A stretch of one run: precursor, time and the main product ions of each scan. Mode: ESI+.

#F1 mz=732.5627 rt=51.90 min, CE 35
[279.885, 34]
[432.251, 30]
[459.375, 25]
[479.089, 33]
[500.878, 27]
[504.564, 110]
[509.720, 26]
[513.790, 32]
[522.332, 38]
[531.451, 25]
[570.320, 1000]
[612.052, 27]
[658.243, 25]
[714.778, 69]

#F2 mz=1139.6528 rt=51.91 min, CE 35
[879.342, 10]
[914.610, 20]
[1010.611, 35]
[1053.585, 29]
[1081.583, 1000]
[1082.680, 14]
[1111.561, 29]
[1121.594, 384]

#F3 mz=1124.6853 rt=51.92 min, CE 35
[863.554, 16]
[864.648, 22]
[898.542, 15]
[899.531, 15]
[994.678, 45]
[995.615, 70]
[1037.649, 18]
[1038.617, 43]
[1062.762, 14]
[1065.612, 490]
[1066.606, 1000]
[1096.677, 31]
[1105.804, 124]
[1106.696, 227]

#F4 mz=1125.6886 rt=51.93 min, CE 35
[864.490, 18]
[900.625, 12]
[995.036, 14]
[995.720, 49]
[996.704, 58]
[1039.588, 36]
[1063.746, 16]
[1066.596, 522]
[1067.618, 1000]
[1068.652, 18]
[1096.598, 19]
[1097.559, 38]
[1106.581, 115]
[1107.624, 257]

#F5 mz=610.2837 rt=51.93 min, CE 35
[174.170, 29]
[195.103, 134]
[236.187, 62]
[365.235, 118]
[366.295, 43]
[368.229, 89]
[397.215, 954]
[398.232, 260]
[436.224, 143]
[448.198, 1000]
[449.218, 262]
[577.313, 212]
[578.316, 87]
[592.225, 32]

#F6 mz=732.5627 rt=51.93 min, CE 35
[453.919, 85]
[480.323, 51]
[503.509, 55]
[520.318, 55]
[552.187, 83]
[570.410, 1000]
[576.393, 42]
[596.322, 81]
[612.263, 51]
[650.586, 43]
[701.196, 56]
[705.349, 43]
[706.667, 45]
[714.648, 143]

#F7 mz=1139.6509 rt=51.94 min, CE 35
[879.461, 11]
[914.566, 14]
[1010.507, 38]
[1053.604, 31]
[1081.576, 1000]
[1082.599, 18]
[1111.606, 24]
[1121.592, 389]

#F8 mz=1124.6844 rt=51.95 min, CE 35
[864.616, 20]
[898.599, 15]
[899.601, 17]
[994.666, 62]
[995.659, 74]
[1037.740, 27]
[1038.646, 43]
[1061.670, 14]
[1065.653, 766]
[1066.603, 1000]
[1095.652, 27]
[1096.617, 36]
[1105.728, 174]
[1106.665, 248]

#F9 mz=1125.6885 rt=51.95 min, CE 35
[864.474, 21]
[865.538, 15]
[899.646, 22]
[995.587, 84]
[996.593, 59]
[1038.592, 42]
[1039.655, 40]
[1065.881, 111]
[1066.640, 1000]
[1067.631, 981]
[1096.657, 33]
[1097.644, 33]
[1106.674, 264]
[1107.670, 271]

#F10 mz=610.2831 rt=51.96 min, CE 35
[195.126, 143]
[236.233, 72]
[365.256, 113]
[366.185, 48]
[368.174, 112]
[397.281, 904]
[398.304, 217]
[436.166, 128]
[437.172, 29]
[448.223, 1000]
[449.241, 234]
[577.286, 225]
[578.267, 88]
[592.211, 31]

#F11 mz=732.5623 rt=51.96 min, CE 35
[321.028, 48]
[453.377, 48]
[495.026, 63]
[537.034, 46]
[552.511, 86]
[564.637, 47]
[570.435, 1000]
[612.372, 61]
[615.202, 45]
[634.499, 65]
[686.070, 64]
[707.368, 45]
[708.458, 77]
[714.494, 65]

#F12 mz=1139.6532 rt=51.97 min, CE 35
[914.439, 14]
[1010.580, 33]
[1053.659, 26]
[1081.569, 1000]
[1082.643, 15]
[1111.685, 25]
[1121.582, 398]

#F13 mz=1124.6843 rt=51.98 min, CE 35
[863.472, 21]
[898.586, 24]
[899.535, 22]
[994.592, 63]
[995.628, 79]
[1037.638, 29]
[1038.604, 43]
[1065.670, 917]
[1066.645, 1000]
[1067.670, 19]
[1095.644, 35]
[1096.657, 40]
[1105.674, 205]
[1106.626, 293]

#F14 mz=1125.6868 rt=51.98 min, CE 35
[865.500, 17]
[900.610, 15]
[995.884, 36]
[996.655, 66]
[1039.570, 40]
[1063.752, 17]
[1065.894, 35]
[1066.734, 433]
[1067.657, 1000]
[1068.732, 15]
[1096.617, 15]
[1097.699, 43]
[1106.679, 84]
[1107.678, 270]

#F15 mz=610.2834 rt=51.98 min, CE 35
[174.081, 30]
[195.103, 139]
[236.203, 80]
[365.163, 117]
[366.183, 53]
[368.160, 119]
[397.292, 957]
[398.262, 260]
[436.088, 141]
[448.213, 1000]
[449.262, 262]
[577.293, 198]
[578.278, 92]
[592.211, 37]

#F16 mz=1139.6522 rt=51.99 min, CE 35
[914.524, 17]
[1010.552, 36]
[1053.560, 36]
[1077.693, 12]
[1081.033, 91]
[1081.641, 1000]
[1082.742, 18]
[1111.588, 31]
[1121.580, 406]

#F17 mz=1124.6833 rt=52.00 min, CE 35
[863.403, 14]
[864.528, 18]
[994.579, 52]
[995.559, 63]
[1037.574, 19]
[1038.628, 39]
[1062.783, 19]
[1065.676, 680]
[1066.656, 1000]
[1067.680, 25]
[1095.771, 14]
[1096.746, 29]
[1105.793, 171]
[1106.692, 239]

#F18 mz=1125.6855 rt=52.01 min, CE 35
[865.650, 16]
[899.581, 18]
[994.989, 21]
[995.707, 63]
[996.615, 61]
[1038.783, 39]
[1039.674, 34]
[1063.728, 17]
[1066.539, 973]
[1067.612, 1000]
[1096.625, 30]
[1097.651, 31]
[1106.675, 214]
[1107.680, 257]

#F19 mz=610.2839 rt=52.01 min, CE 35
[195.071, 131]
[236.234, 69]
[365.205, 115]
[366.207, 41]
[368.219, 105]
[369.244, 41]
[397.244, 905]
[398.240, 307]
[436.110, 139]
[448.247, 1000]
[449.309, 298]
[577.256, 203]
[578.289, 97]
[592.183, 34]

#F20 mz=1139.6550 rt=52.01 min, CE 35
[879.454, 12]
[914.538, 13]
[1010.010, 11]
[1010.698, 35]
[1053.569, 27]
[1081.546, 1000]
[1082.605, 19]
[1111.666, 32]
[1121.625, 389]

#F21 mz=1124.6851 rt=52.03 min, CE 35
[863.482, 19]
[864.371, 18]
[898.906, 14]
[994.683, 53]
[995.652, 60]
[1037.614, 24]
[1038.718, 39]
[1065.689, 734]
[1066.655, 1000]
[1067.547, 20]
[1095.688, 26]
[1096.729, 32]
[1105.662, 149]
[1106.640, 247]

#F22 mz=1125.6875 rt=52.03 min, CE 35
[864.508, 28]
[865.670, 19]
[899.582, 23]
[995.645, 61]
[996.623, 65]
[1038.625, 31]
[1039.638, 40]
[1065.898, 100]
[1066.609, 820]
[1067.630, 1000]
[1096.764, 39]
[1097.710, 33]
[1106.682, 243]
[1107.700, 226]

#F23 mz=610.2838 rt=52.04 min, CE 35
[195.111, 148]
[236.228, 72]
[365.240, 124]
[366.277, 53]
[368.218, 111]
[397.266, 962]
[398.342, 250]
[436.214, 121]
[437.205, 35]
[448.187, 1000]
[449.220, 220]
[577.298, 219]
[578.273, 77]
[592.349, 34]

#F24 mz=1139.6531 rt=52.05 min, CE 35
[914.548, 16]
[1010.543, 44]
[1053.605, 35]
[1081.545, 1000]
[1082.674, 20]
[1111.480, 25]
[1121.612, 397]
[1122.456, 18]

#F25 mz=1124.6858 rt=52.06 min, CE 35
[864.597, 25]
[899.529, 18]
[994.559, 44]
[995.566, 63]
[1037.818, 32]
[1038.622, 35]
[1062.834, 16]
[1065.641, 616]
[1066.606, 1000]
[1067.451, 21]
[1095.631, 21]
[1096.656, 40]
[1105.802, 157]
[1106.681, 226]

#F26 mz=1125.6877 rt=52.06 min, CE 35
[865.476, 16]
[900.598, 15]
[995.630, 50]
[996.650, 61]
[1038.665, 13]
[1039.691, 39]
[1063.703, 16]
[1066.032, 93]
[1066.810, 436]
[1067.631, 1000]
[1068.622, 27]
[1097.746, 39]
[1106.568, 72]
[1107.626, 312]

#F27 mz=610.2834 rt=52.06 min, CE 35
[195.121, 161]
[236.143, 86]
[365.288, 107]
[366.233, 61]
[368.195, 102]
[397.236, 938]
[398.249, 299]
[436.130, 173]
[437.225, 44]
[448.197, 1000]
[449.227, 305]
[577.292, 245]
[578.367, 101]
[592.234, 30]

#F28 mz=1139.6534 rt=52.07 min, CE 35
[1010.605, 49]
[1037.682, 10]
[1053.536, 28]
[1081.601, 1000]
[1082.623, 28]
[1111.491, 36]
[1120.922, 18]
[1121.603, 352]

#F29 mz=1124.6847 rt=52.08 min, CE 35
[863.568, 17]
[864.468, 21]
[899.585, 13]
[994.562, 54]
[995.662, 66]
[1037.735, 20]
[1038.717, 40]
[1062.650, 17]
[1065.613, 597]
[1066.614, 1000]
[1095.802, 26]
[1096.662, 28]
[1105.687, 144]
[1106.659, 263]

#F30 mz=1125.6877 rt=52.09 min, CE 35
[864.553, 18]
[899.608, 20]
[995.606, 70]
[996.622, 59]
[1038.684, 25]
[1039.674, 32]
[1063.757, 18]
[1066.124, 209]
[1066.872, 1000]
[1067.713, 689]
[1096.700, 32]
[1097.681, 35]
[1106.569, 209]
[1107.644, 239]

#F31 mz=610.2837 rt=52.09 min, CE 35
[195.094, 143]
[236.142, 67]
[365.302, 126]
[366.247, 42]
[368.185, 110]
[397.253, 972]
[398.294, 242]
[436.169, 157]
[437.282, 39]
[448.205, 1000]
[449.214, 258]
[577.286, 222]
[578.297, 90]
[592.235, 33]

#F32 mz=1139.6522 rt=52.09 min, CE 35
[879.383, 15]
[914.478, 19]
[1010.524, 44]
[1053.645, 24]
[1081.537, 1000]
[1082.590, 27]
[1111.705, 32]
[1121.633, 398]
[1122.677, 12]

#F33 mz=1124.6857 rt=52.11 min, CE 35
[863.523, 28]
[898.573, 21]
[994.626, 63]
[995.660, 80]
[1037.713, 36]
[1038.702, 36]
[1062.701, 16]
[1065.683, 909]
[1066.649, 1000]
[1067.632, 21]
[1095.609, 37]
[1096.721, 33]
[1105.697, 215]
[1106.660, 260]

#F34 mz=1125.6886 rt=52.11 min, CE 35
[865.556, 12]
[900.666, 14]
[995.630, 41]
[996.614, 65]
[1038.597, 22]
[1039.626, 40]
[1063.712, 13]
[1066.640, 573]
[1067.666, 1000]
[1068.627, 15]
[1096.662, 23]
[1097.623, 41]
[1106.575, 97]
[1107.648, 282]

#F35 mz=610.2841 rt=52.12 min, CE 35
[195.081, 137]
[236.218, 77]
[365.297, 112]
[366.354, 45]
[368.197, 111]
[397.227, 928]
[398.233, 223]
[436.203, 144]
[437.314, 29]
[448.235, 1000]
[449.211, 234]
[577.320, 211]
[578.321, 76]
[592.300, 36]

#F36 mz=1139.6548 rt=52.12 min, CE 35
[914.502, 14]
[1010.438, 41]
[1053.577, 35]
[1081.592, 1000]
[1082.705, 18]
[1111.592, 27]
[1121.575, 342]
[1122.485, 10]

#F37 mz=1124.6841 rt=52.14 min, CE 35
[863.417, 20]
[864.501, 28]
[898.569, 15]
[994.544, 60]
[995.604, 74]
[1037.600, 25]
[1038.635, 40]
[1062.770, 17]
[1065.669, 776]
[1066.623, 1000]
[1095.632, 32]
[1096.658, 32]
[1105.660, 189]
[1106.599, 246]

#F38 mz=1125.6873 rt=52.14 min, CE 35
[864.407, 21]
[865.506, 18]
[995.506, 47]
[996.701, 74]
[1038.700, 22]
[1039.769, 53]
[1063.849, 14]
[1065.986, 68]
[1066.732, 519]
[1067.640, 1000]
[1096.612, 18]
[1097.794, 43]
[1106.699, 97]
[1107.693, 298]

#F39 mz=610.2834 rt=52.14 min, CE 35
[195.073, 131]
[236.210, 73]
[365.269, 112]
[366.311, 44]
[368.209, 113]
[397.217, 975]
[398.268, 228]
[436.094, 135]
[437.278, 30]
[448.234, 1000]
[449.270, 259]
[577.319, 219]
[578.326, 80]
[592.267, 34]

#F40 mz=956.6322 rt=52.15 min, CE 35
[570.549, 115]
[595.349, 143]
[597.224, 133]
[611.419, 266]
[614.335, 138]
[615.494, 1000]
[617.326, 114]
[625.611, 112]
[666.962, 171]
[678.798, 131]
[684.232, 149]
[699.760, 152]
[909.579, 116]
[937.705, 363]

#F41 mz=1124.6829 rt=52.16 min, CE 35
[863.495, 20]
[864.523, 18]
[898.603, 19]
[994.615, 85]
[995.656, 63]
[1037.656, 36]
[1038.677, 34]
[1061.685, 17]
[1065.684, 1000]
[1066.651, 915]
[1095.589, 35]
[1096.755, 38]
[1105.658, 225]
[1106.664, 246]

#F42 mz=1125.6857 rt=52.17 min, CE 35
[864.522, 23]
[865.516, 14]
[899.649, 20]
[995.612, 84]
[996.666, 46]
[1038.601, 38]
[1039.665, 34]
[1063.707, 17]
[1066.549, 1000]
[1067.638, 910]
[1096.643, 47]
[1097.670, 35]
[1106.635, 237]
[1107.658, 252]

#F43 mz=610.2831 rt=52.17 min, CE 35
[195.097, 156]
[236.227, 67]
[365.274, 122]
[366.253, 48]
[368.263, 91]
[397.224, 907]
[398.211, 268]
[434.219, 32]
[436.234, 143]
[448.209, 1000]
[449.233, 269]
[577.313, 205]
[578.307, 109]
[592.320, 35]

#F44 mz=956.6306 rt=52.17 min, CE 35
[447.057, 141]
[597.426, 159]
[615.430, 1000]
[658.742, 135]
[659.441, 122]
[667.430, 225]
[676.081, 167]
[685.535, 145]
[830.910, 119]
[888.769, 134]
[897.926, 165]
[910.271, 171]
[920.578, 136]
[938.092, 322]

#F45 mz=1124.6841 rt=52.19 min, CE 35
[863.458, 22]
[864.527, 20]
[898.515, 16]
[994.567, 86]
[995.594, 75]
[1037.684, 36]
[1038.656, 37]
[1065.686, 949]
[1066.641, 1000]
[1067.695, 23]
[1095.641, 31]
[1096.668, 34]
[1105.646, 212]
[1106.612, 235]

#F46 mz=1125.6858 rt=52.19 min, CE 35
[864.478, 22]
[899.559, 23]
[994.709, 20]
[995.616, 73]
[996.659, 60]
[1038.667, 36]
[1039.638, 30]
[1066.058, 211]
[1066.709, 1000]
[1067.650, 741]
[1096.649, 39]
[1097.695, 33]
[1106.595, 281]
[1107.670, 199]

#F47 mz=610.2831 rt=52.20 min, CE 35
[195.150, 132]
[236.197, 65]
[365.220, 106]
[366.207, 47]
[368.216, 86]
[397.274, 890]
[398.257, 244]
[434.222, 33]
[436.162, 126]
[448.250, 1000]
[449.303, 214]
[577.259, 214]
[578.293, 84]
[592.302, 37]

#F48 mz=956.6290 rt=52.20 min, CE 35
[431.007, 189]
[545.603, 240]
[609.038, 429]
[615.516, 1000]
[667.240, 149]
[685.053, 218]
[699.789, 263]
[736.430, 209]
[743.108, 140]
[758.474, 142]
[881.215, 135]
[888.455, 131]
[910.139, 169]
[911.890, 188]

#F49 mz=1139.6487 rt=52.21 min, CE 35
[914.528, 18]
[1010.575, 47]
[1053.583, 31]
[1081.024, 131]
[1081.652, 1000]
[1082.751, 20]
[1111.559, 30]
[1121.627, 435]

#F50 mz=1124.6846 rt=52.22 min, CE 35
[864.508, 19]
[899.637, 17]
[949.622, 15]
[994.661, 47]
[995.619, 49]
[1037.733, 22]
[1038.667, 41]
[1062.757, 23]
[1065.608, 451]
[1066.628, 1000]
[1095.693, 16]
[1096.745, 30]
[1105.833, 116]
[1106.775, 215]

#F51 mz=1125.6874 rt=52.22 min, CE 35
[864.421, 27]
[865.499, 21]
[995.554, 72]
[996.620, 73]
[1038.608, 38]
[1039.657, 44]
[1063.755, 19]
[1065.937, 127]
[1066.798, 1000]
[1067.663, 966]
[1096.659, 24]
[1097.711, 49]
[1106.620, 202]
[1107.626, 308]

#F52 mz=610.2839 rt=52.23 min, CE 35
[195.104, 144]
[236.171, 65]
[365.203, 117]
[366.207, 43]
[368.157, 123]
[397.293, 891]
[398.273, 226]
[436.110, 143]
[437.151, 32]
[448.213, 1000]
[449.288, 238]
[577.240, 212]
[578.256, 76]
[592.242, 31]

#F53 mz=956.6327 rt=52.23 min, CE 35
[334.107, 107]
[343.146, 326]
[406.822, 135]
[498.299, 155]
[615.500, 1000]
[647.575, 156]
[667.190, 193]
[668.375, 189]
[703.562, 158]
[756.699, 106]
[836.979, 114]
[838.566, 129]
[856.085, 147]
[937.681, 228]

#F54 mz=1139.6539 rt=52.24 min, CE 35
[879.490, 12]
[914.621, 15]
[1010.562, 37]
[1053.513, 30]
[1077.654, 11]
[1081.549, 1000]
[1082.640, 14]
[1111.806, 16]
[1121.612, 389]

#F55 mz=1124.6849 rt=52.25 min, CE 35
[863.530, 22]
[864.587, 22]
[899.659, 17]
[994.695, 46]
[995.619, 62]
[1037.619, 17]
[1038.601, 41]
[1065.625, 547]
[1066.650, 1000]
[1067.593, 15]
[1095.791, 21]
[1096.751, 33]
[1105.800, 151]
[1106.704, 224]

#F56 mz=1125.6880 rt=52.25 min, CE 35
[864.542, 17]
[899.612, 15]
[994.686, 14]
[995.610, 64]
[996.589, 49]
[1038.617, 30]
[1039.735, 28]
[1062.639, 13]
[1066.613, 1000]
[1067.632, 606]
[1096.657, 38]
[1097.614, 22]
[1106.609, 244]
[1107.655, 177]

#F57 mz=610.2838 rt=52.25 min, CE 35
[195.174, 151]
[365.236, 113]
[366.255, 49]
[368.172, 99]
[397.215, 954]
[398.256, 233]
[434.233, 34]
[436.175, 132]
[448.200, 1000]
[449.198, 243]
[577.313, 225]
[578.316, 87]
[591.326, 30]
[592.284, 31]

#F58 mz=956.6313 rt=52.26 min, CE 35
[430.069, 128]
[444.880, 238]
[537.418, 226]
[580.019, 147]
[597.397, 127]
[615.449, 1000]
[675.403, 120]
[684.354, 222]
[685.272, 144]
[777.443, 199]
[785.086, 181]
[909.680, 144]
[937.572, 274]
[938.638, 153]

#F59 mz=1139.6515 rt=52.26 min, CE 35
[879.684, 11]
[914.462, 13]
[1009.990, 10]
[1010.690, 35]
[1053.569, 28]
[1077.593, 10]
[1081.009, 124]
[1081.630, 1000]
[1082.643, 21]
[1111.680, 32]
[1121.594, 411]

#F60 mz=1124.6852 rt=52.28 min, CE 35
[863.434, 17]
[864.579, 19]
[898.600, 19]
[994.558, 35]
[995.599, 71]
[1037.555, 20]
[1038.660, 42]
[1065.628, 640]
[1066.649, 1000]
[1067.714, 22]
[1095.660, 27]
[1096.630, 42]
[1105.654, 122]
[1106.630, 238]

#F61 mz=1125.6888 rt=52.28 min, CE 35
[899.570, 12]
[995.536, 42]
[996.664, 79]
[1038.649, 24]
[1039.676, 40]
[1063.744, 17]
[1065.957, 60]
[1066.868, 579]
[1067.700, 1000]
[1068.619, 22]
[1096.841, 19]
[1097.728, 34]
[1106.828, 126]
[1107.711, 288]

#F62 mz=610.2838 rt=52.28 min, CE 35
[174.115, 35]
[195.067, 149]
[236.273, 55]
[365.229, 117]
[366.286, 52]
[368.207, 111]
[397.208, 906]
[398.228, 266]
[436.215, 129]
[437.282, 33]
[448.243, 1000]
[449.196, 268]
[577.297, 231]
[578.307, 91]

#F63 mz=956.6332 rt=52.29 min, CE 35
[342.051, 138]
[447.215, 171]
[615.453, 1000]
[616.405, 129]
[643.365, 149]
[667.157, 214]
[668.135, 343]
[669.382, 126]
[677.422, 142]
[682.011, 143]
[685.332, 223]
[703.251, 129]
[897.957, 183]
[937.308, 163]

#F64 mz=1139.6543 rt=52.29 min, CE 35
[879.408, 10]
[914.453, 10]
[1009.934, 10]
[1010.612, 33]
[1053.736, 29]
[1081.594, 1000]
[1082.696, 12]
[1111.594, 21]
[1121.596, 389]

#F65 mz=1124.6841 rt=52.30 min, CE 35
[863.507, 20]
[864.476, 23]
[899.622, 19]
[994.624, 44]
[995.594, 66]
[1037.641, 21]
[1038.629, 35]
[1062.773, 22]
[1065.665, 521]
[1066.621, 1000]
[1095.552, 24]
[1096.639, 39]
[1105.647, 101]
[1106.630, 260]

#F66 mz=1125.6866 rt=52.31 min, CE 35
[864.562, 15]
[865.501, 20]
[950.609, 14]
[995.833, 50]
[996.746, 81]
[1038.567, 13]
[1039.604, 52]
[1063.590, 14]
[1066.082, 102]
[1066.842, 535]
[1067.680, 1000]
[1097.750, 34]
[1106.621, 96]
[1107.673, 312]

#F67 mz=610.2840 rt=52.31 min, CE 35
[195.079, 148]
[236.125, 80]
[365.290, 114]
[366.218, 55]
[368.159, 108]
[397.281, 989]
[398.319, 351]
[436.212, 140]
[437.185, 38]
[448.177, 1000]
[449.243, 327]
[577.309, 196]
[578.248, 129]
[592.249, 43]

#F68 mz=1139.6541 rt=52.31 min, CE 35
[879.496, 13]
[914.577, 18]
[1010.536, 43]
[1053.581, 36]
[1081.564, 1000]
[1082.452, 19]
[1111.679, 21]
[1121.606, 361]

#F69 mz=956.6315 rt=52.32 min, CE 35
[324.970, 105]
[372.872, 175]
[536.303, 102]
[597.467, 313]
[610.582, 172]
[615.596, 1000]
[661.924, 89]
[669.202, 153]
[699.439, 142]
[703.364, 108]
[776.023, 166]
[919.102, 173]
[920.747, 102]
[937.555, 89]

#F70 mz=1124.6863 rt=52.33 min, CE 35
[863.581, 17]
[864.665, 17]
[898.578, 18]
[994.665, 63]
[995.696, 63]
[1037.635, 30]
[1038.607, 31]
[1062.724, 17]
[1065.635, 739]
[1066.653, 1000]
[1095.610, 23]
[1096.744, 28]
[1105.658, 174]
[1106.596, 270]

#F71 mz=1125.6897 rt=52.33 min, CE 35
[864.546, 19]
[899.588, 14]
[994.673, 13]
[995.631, 62]
[996.689, 38]
[1038.706, 27]
[1039.709, 18]
[1062.710, 12]
[1066.594, 1000]
[1067.637, 516]
[1096.604, 32]
[1097.592, 15]
[1106.647, 222]
[1107.667, 151]

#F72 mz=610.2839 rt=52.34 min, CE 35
[195.070, 127]
[236.107, 58]
[365.249, 107]
[366.286, 57]
[368.299, 89]
[397.225, 853]
[398.289, 301]
[436.159, 147]
[437.206, 39]
[448.194, 1000]
[449.211, 319]
[577.310, 182]
[578.311, 105]
[592.271, 39]

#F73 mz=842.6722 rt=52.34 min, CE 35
[519.444, 54]
[520.328, 26]
[565.294, 27]
[644.853, 41]
[662.529, 123]
[680.458, 1000]
[710.860, 57]
[725.481, 37]
[737.337, 21]
[795.262, 23]
[809.236, 19]
[812.949, 21]
[823.893, 83]
[824.694, 94]

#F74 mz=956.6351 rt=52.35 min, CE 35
[430.411, 194]
[489.806, 227]
[594.041, 205]
[597.397, 182]
[615.069, 183]
[615.699, 1000]
[669.362, 440]
[685.151, 451]
[695.475, 309]
[699.479, 239]
[727.782, 266]
[771.643, 193]
[843.561, 217]
[851.748, 229]

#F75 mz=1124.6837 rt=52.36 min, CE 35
[863.457, 22]
[864.578, 17]
[898.567, 16]
[994.549, 65]
[995.618, 67]
[1037.606, 35]
[1038.584, 34]
[1062.673, 23]
[1065.675, 930]
[1066.648, 1000]
[1095.667, 47]
[1096.650, 41]
[1105.651, 204]
[1106.606, 276]

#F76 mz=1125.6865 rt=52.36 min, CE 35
[864.510, 18]
[865.454, 23]
[899.526, 16]
[995.638, 60]
[996.626, 69]
[1038.787, 31]
[1039.621, 28]
[1063.771, 13]
[1066.526, 742]
[1067.624, 1000]
[1096.692, 24]
[1097.738, 39]
[1106.614, 150]
[1107.635, 260]

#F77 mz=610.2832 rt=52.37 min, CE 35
[195.073, 121]
[236.137, 63]
[365.287, 139]
[366.204, 42]
[368.102, 111]
[397.262, 923]
[398.290, 230]
[436.130, 153]
[437.338, 33]
[448.231, 1000]
[449.218, 222]
[577.290, 210]
[578.266, 78]
[592.326, 41]

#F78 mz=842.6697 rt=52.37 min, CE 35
[341.852, 42]
[505.295, 22]
[520.627, 43]
[561.520, 21]
[563.972, 21]
[662.471, 108]
[670.546, 30]
[680.413, 1000]
[711.835, 32]
[724.632, 22]
[783.375, 34]
[820.782, 21]
[823.657, 49]
[824.494, 49]

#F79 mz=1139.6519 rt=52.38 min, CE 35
[879.386, 13]
[1010.533, 39]
[1053.624, 24]
[1081.524, 1000]
[1082.634, 25]
[1111.722, 29]
[1121.599, 391]
[1122.541, 16]

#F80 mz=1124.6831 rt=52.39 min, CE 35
[863.488, 22]
[864.506, 19]
[899.637, 13]
[994.676, 51]
[995.641, 81]
[1037.675, 19]
[1038.667, 43]
[1065.792, 729]
[1066.679, 1000]
[1067.701, 18]
[1095.548, 20]
[1096.782, 31]
[1105.619, 134]
[1106.649, 292]

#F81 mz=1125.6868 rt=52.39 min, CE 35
[864.643, 14]
[865.500, 20]
[899.512, 11]
[900.550, 12]
[995.709, 36]
[996.652, 63]
[1038.697, 25]
[1039.663, 29]
[1066.631, 472]
[1067.609, 1000]
[1068.792, 13]
[1097.605, 50]
[1106.546, 90]
[1107.658, 260]

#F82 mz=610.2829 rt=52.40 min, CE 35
[174.207, 30]
[195.114, 142]
[236.113, 68]
[365.254, 107]
[366.284, 40]
[368.200, 99]
[369.230, 35]
[397.265, 913]
[398.318, 224]
[436.139, 160]
[448.182, 1000]
[449.234, 229]
[577.269, 220]
[578.215, 88]

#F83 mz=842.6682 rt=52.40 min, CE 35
[505.514, 20]
[564.311, 20]
[585.963, 17]
[662.675, 142]
[680.494, 1000]
[711.505, 34]
[757.616, 17]
[767.780, 30]
[777.051, 19]
[782.841, 17]
[784.471, 17]
[808.255, 20]
[824.673, 92]
[825.764, 21]

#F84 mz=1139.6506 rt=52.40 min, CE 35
[879.359, 14]
[914.592, 15]
[1010.468, 53]
[1053.542, 37]
[1081.008, 140]
[1081.618, 1000]
[1082.642, 26]
[1111.168, 10]
[1111.779, 23]
[1121.617, 430]

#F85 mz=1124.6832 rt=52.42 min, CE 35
[863.473, 20]
[864.624, 19]
[899.717, 18]
[994.605, 57]
[995.608, 83]
[1037.787, 32]
[1038.663, 34]
[1065.639, 803]
[1066.625, 1000]
[1067.521, 25]
[1095.774, 36]
[1096.720, 26]
[1105.647, 174]
[1106.646, 249]

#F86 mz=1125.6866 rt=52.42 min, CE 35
[864.550, 19]
[865.580, 17]
[900.586, 14]
[995.629, 60]
[996.647, 71]
[1038.833, 33]
[1039.766, 31]
[1063.754, 15]
[1066.602, 873]
[1067.620, 1000]
[1096.630, 40]
[1097.692, 36]
[1106.618, 213]
[1107.644, 280]

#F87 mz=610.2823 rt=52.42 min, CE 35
[195.066, 137]
[236.187, 63]
[365.302, 117]
[366.251, 51]
[368.191, 103]
[397.248, 926]
[398.241, 243]
[436.161, 156]
[437.207, 29]
[448.229, 1000]
[449.253, 279]
[577.283, 199]
[578.402, 85]
[592.236, 40]

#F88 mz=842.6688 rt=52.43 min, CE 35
[565.968, 19]
[644.383, 45]
[662.501, 134]
[680.409, 1000]
[694.193, 17]
[718.729, 39]
[752.289, 19]
[768.902, 20]
[783.661, 39]
[785.092, 34]
[795.413, 28]
[820.178, 21]
[824.282, 97]
[825.062, 25]

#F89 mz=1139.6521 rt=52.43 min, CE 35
[914.450, 15]
[1010.492, 38]
[1053.593, 26]
[1081.560, 1000]
[1082.676, 30]
[1111.696, 28]
[1121.585, 380]

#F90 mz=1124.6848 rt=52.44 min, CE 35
[863.493, 21]
[864.530, 16]
[898.464, 14]
[994.603, 38]
[995.688, 74]
[1038.715, 35]
[1062.735, 19]
[1065.638, 444]
[1066.625, 1000]
[1067.714, 21]
[1095.647, 15]
[1096.728, 42]
[1105.658, 108]
[1106.648, 250]

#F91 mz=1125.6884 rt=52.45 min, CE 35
[864.476, 32]
[865.441, 20]
[995.695, 55]
[996.612, 54]
[1038.694, 35]
[1039.663, 33]
[1062.617, 21]
[1065.925, 105]
[1066.705, 943]
[1067.642, 1000]
[1096.709, 29]
[1097.728, 37]
[1106.608, 220]
[1107.639, 269]

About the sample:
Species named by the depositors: Brassica oleracea var. capitata
Instrument: LTQ-FT (Thermo Fisher Scientific)
This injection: organism: Brassica oleracea var. capitata; cultivar: T-767; tissue: leaf
Data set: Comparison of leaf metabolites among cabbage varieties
